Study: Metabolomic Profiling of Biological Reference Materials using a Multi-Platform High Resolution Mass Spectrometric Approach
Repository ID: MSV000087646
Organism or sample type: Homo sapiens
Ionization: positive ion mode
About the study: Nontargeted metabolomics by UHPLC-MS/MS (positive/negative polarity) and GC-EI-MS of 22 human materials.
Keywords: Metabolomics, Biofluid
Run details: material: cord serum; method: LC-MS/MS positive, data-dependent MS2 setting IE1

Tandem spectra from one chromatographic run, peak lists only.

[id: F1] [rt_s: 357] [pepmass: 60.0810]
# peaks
(60.045 485)
(60.053 999)
(60.081 519)
$$$$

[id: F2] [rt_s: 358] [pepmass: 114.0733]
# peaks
(72.081 54)
(72.937 999)
(73.047 61)
(86.071 31)
(90.948 612)
(91.057 265)
(108.958 161)
$$$$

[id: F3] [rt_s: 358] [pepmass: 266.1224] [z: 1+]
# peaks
(124.933 49)
(142.982 82)
(156.998 412)
(185.029 127)
(197.029 126)
(199.045 443)
(237.778 60)
(241.091 999)
(243.107 434)
(266.124 139)
$$$$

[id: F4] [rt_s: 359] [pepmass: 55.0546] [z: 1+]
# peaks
(51.023 11)
(53.003 148)
(53.039 313)
(55.055 999)
$$$$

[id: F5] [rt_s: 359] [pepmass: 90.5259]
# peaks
(71.929 97)
(72.081 86)
(72.937 999)
(73.047 165)
(79.021 46)
(81.000 31)
$$$$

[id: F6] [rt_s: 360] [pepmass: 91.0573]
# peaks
(72.937 999)
(73.047 188)
(79.021 48)
(81.000 37)
(91.058 702)
$$$$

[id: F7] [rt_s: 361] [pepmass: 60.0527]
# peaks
(54.006 12)
(60.053 999)
$$$$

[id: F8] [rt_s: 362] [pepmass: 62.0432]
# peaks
(62.032 184)
(62.037 554)
(62.043 999)
$$$$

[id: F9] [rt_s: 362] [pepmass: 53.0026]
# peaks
(50.016 8)
(51.023 19)
(53.003 999)
$$$$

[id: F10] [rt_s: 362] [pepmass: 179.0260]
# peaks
(79.054 235)
(80.957 211)
(88.090 215)
(105.070 429)
(107.086 327)
(132.969 594)
(133.065 342)
(136.953 291)
(161.059 354)
(174.871 246)
(179.026 999)
$$$$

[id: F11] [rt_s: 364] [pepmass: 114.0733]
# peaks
(72.081 51)
(72.937 999)
(73.047 58)
(86.071 36)
(90.948 640)
(91.057 240)
(108.958 174)
$$$$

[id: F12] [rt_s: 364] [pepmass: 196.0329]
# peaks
(55.935 524)
(71.049 259)
(149.954 192)
(150.063 201)
(152.940 233)
(159.938 162)
(177.948 999)
(196.036 162)
$$$$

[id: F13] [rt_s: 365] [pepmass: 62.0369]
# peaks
(60.385 46)
(62.037 999)
$$$$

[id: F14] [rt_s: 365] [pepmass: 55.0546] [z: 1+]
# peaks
(53.003 149)
(53.039 355)
(55.055 999)
$$$$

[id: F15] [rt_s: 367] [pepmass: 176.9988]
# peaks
(53.992 172)
(63.976 254)
(90.987 40)
(128.951 89)
(133.993 999)
(135.945 30)
(146.962 93)
(153.956 43)
(176.999 338)
$$$$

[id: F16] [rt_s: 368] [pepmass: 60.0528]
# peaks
(54.006 12)
(60.053 999)
$$$$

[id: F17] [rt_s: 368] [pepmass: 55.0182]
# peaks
(51.023 47)
(53.003 451)
(53.039 999)
(55.018 167)
$$$$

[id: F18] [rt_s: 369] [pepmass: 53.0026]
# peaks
(50.016 6)
(51.023 24)
(53.003 999)
$$$$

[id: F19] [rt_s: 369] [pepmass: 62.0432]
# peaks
(58.184 23)
(60.408 25)
(62.043 999)
$$$$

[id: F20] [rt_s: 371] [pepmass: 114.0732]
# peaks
(68.050 33)
(72.081 57)
(72.937 999)
(73.047 65)
(86.071 37)
(90.948 607)
(91.057 289)
(108.958 150)
$$$$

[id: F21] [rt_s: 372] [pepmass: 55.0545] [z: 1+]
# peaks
(51.023 17)
(53.003 168)
(53.039 376)
(55.055 999)
$$$$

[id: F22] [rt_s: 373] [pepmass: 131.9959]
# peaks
(51.995 34)
(55.935 48)
(61.979 206)
(72.937 484)
(86.096 999)
(90.903 146)
(90.948 368)
(108.958 92)
(113.964 332)
(122.019 44)
(131.996 89)
$$$$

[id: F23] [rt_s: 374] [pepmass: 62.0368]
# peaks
(52.384 37)
(59.522 44)
(62.037 999)
$$$$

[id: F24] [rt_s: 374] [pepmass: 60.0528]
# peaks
(54.006 13)
(60.053 999)
$$$$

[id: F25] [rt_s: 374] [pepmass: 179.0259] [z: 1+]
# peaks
(59.050 399)
(105.070 453)
(132.969 449)
(133.065 490)
(134.060 474)
(150.981 379)
(179.027 999)
$$$$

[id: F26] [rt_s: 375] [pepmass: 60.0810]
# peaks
(59.930 14)
(60.045 418)
(60.053 999)
(60.081 479)
$$$$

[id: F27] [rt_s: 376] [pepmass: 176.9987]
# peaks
(53.992 128)
(63.976 256)
(90.987 37)
(105.998 34)
(128.951 86)
(133.993 999)
(135.945 39)
(146.961 71)
(176.999 353)
$$$$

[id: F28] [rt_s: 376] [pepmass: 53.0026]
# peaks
(50.015 8)
(51.023 17)
(53.003 999)
$$$$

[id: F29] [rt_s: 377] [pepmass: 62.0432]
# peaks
(52.553 23)
(53.284 29)
(62.043 999)
$$$$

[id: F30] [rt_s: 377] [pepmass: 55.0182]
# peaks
(53.003 394)
(53.039 999)
(55.018 151)
$$$$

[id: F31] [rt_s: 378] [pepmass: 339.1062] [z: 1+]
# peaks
(215.122 117)
(257.125 30)
(258.127 251)
(295.097 162)
(296.101 999)
(339.107 356)
$$$$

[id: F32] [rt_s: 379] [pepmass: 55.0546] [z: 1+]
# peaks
(51.023 16)
(53.003 168)
(53.014 21)
(53.039 388)
(55.055 999)
$$$$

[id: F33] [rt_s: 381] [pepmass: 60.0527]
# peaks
(54.006 10)
(57.061 6)
(60.053 999)
$$$$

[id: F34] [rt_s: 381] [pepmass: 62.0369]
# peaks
(51.731 42)
(62.037 999)
$$$$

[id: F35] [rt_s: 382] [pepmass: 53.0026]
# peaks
(50.016 8)
(51.023 19)
(53.003 999)
$$$$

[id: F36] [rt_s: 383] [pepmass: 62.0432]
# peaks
(51.980 22)
(62.043 999)
$$$$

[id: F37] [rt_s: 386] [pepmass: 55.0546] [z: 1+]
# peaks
(51.023 15)
(53.003 149)
(53.014 19)
(53.039 376)
(55.055 999)
$$$$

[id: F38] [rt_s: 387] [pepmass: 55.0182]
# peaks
(51.023 38)
(53.003 420)
(53.039 999)
(55.018 179)
$$$$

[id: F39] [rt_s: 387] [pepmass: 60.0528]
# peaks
(54.006 14)
(60.053 999)
$$$$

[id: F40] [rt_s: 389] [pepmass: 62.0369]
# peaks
(59.521 38)
(62.037 999)
$$$$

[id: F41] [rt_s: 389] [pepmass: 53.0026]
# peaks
(50.016 7)
(51.023 18)
(53.003 999)
$$$$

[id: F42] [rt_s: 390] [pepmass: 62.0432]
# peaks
(57.305 25)
(59.469 31)
(59.800 26)
(62.043 999)
$$$$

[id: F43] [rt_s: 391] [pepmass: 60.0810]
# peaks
(54.006 15)
(60.081 999)
$$$$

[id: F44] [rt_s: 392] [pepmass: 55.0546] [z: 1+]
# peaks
(51.023 14)
(53.003 153)
(53.039 360)
(55.055 999)
$$$$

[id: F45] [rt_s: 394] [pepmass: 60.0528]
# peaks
(54.006 7)
(60.053 999)
$$$$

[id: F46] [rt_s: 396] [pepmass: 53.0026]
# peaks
(50.016 8)
(51.023 18)
(53.003 999)
$$$$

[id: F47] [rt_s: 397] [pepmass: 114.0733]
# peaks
(72.081 39)
(72.937 999)
(73.047 55)
(90.948 638)
(91.057 253)
(108.958 150)
$$$$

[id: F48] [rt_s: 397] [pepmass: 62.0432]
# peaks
(59.521 36)
(62.043 999)
$$$$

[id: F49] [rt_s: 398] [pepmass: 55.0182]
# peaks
(51.023 31)
(53.003 469)
(53.039 999)
(55.018 132)
$$$$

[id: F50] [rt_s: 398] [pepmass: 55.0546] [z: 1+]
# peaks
(51.023 13)
(53.003 184)
(53.039 346)
(55.055 999)
$$$$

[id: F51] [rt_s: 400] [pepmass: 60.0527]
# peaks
(54.006 8)
(60.053 999)
$$$$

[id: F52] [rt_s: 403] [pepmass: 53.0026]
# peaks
(50.016 8)
(51.023 17)
(53.003 999)
$$$$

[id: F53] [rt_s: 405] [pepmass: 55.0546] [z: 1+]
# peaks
(51.023 16)
(53.003 139)
(53.039 327)
(55.055 999)
$$$$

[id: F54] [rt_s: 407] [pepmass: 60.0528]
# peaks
(53.542 11)
(54.006 10)
(60.053 999)
$$$$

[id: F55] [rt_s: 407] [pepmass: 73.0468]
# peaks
(53.039 38)
(55.055 999)
$$$$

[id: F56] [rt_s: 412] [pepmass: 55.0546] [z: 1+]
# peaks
(51.023 16)
(53.003 184)
(53.039 374)
(55.055 999)
$$$$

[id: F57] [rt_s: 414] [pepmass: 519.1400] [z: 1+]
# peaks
(179.006 119)
(196.033 111)
(211.033 125)
(222.012 124)
(254.038 999)
(271.064 267)
$$$$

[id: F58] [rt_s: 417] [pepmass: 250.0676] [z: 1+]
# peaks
(102.091 999)
(190.994 122)
(250.068 375)
$$$$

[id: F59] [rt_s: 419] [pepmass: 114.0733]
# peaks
(72.081 30)
(72.937 999)
(73.047 37)
(90.948 639)
(91.057 157)
(108.958 170)
$$$$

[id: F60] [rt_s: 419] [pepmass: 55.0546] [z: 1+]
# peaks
(51.023 25)
(53.003 173)
(53.039 358)
(55.055 999)
$$$$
